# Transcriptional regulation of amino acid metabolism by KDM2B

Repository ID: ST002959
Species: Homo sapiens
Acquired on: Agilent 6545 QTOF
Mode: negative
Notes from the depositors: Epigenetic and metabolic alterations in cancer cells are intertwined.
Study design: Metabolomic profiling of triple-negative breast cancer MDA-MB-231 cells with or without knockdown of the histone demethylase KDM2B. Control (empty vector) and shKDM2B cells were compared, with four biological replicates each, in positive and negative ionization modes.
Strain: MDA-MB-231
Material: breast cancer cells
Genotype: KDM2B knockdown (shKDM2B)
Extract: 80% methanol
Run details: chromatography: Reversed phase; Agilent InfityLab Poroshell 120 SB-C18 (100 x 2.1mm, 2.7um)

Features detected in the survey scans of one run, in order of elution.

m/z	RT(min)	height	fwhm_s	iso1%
969.688	1.67	1.8e5	3	-
945.217	1.67	1.5e5	3	-
1100.256	1.67	9.1e4	3	-
274.105	1.67	7.5e4	6	-
595.150	1.67	5.9e4	7	-
419.445	1.69	1.9e5	4	-
752.133	1.69	1.8e5	4	-
172.029	1.69	1.6e5	7	-
249.055	1.69	1.4e5	5	-
744.128	1.69	1.1e5	3	-
204.032	1.69	1.0e5	7	-
343.056	1.69	8.6e4	6	-
129.054	1.69	7.7e4	24	-
694.129	1.70	3.5e5	5	36
130.050	1.70	3.1e5	6	-
662.604	1.70	1.9e5	4	-
708.108	1.70	1.7e5	6	-
726.119	1.70	7.9e4	3	-
811.153	1.70	6.8e4	3	-
556.140	1.70	6.1e4	5	-
279.127	1.70	5.8e4	7	-
1067.162	1.70	4.9e4	5	-
584.045	1.71	1.4e5	5	59
363.098	1.71	1.2e5	3	-
506.155	1.71	1.2e5	5	-
231.967	1.71	1.1e5	3	-
692.112	1.71	1.0e5	6	-
87.334	1.71	5.5e4	3	-
396.045	1.72	3.7e5	5	-
125.000	1.72	3.4e5	6	-
730.091	1.72	3.3e5	5	29
760.078	1.72	2.1e5	5	34
418.090	1.72	2.0e5	6	-
440.072	1.72	1.4e5	4	-
576.030	1.72	1.3e5	5	-
126.997	1.72	1.3e5	5	-
503.107	1.72	1.1e5	6	-
286.054	1.72	1.1e5	3	-
114.023	1.72	1.0e5	5	-
679.108	1.72	9.7e4	3	-
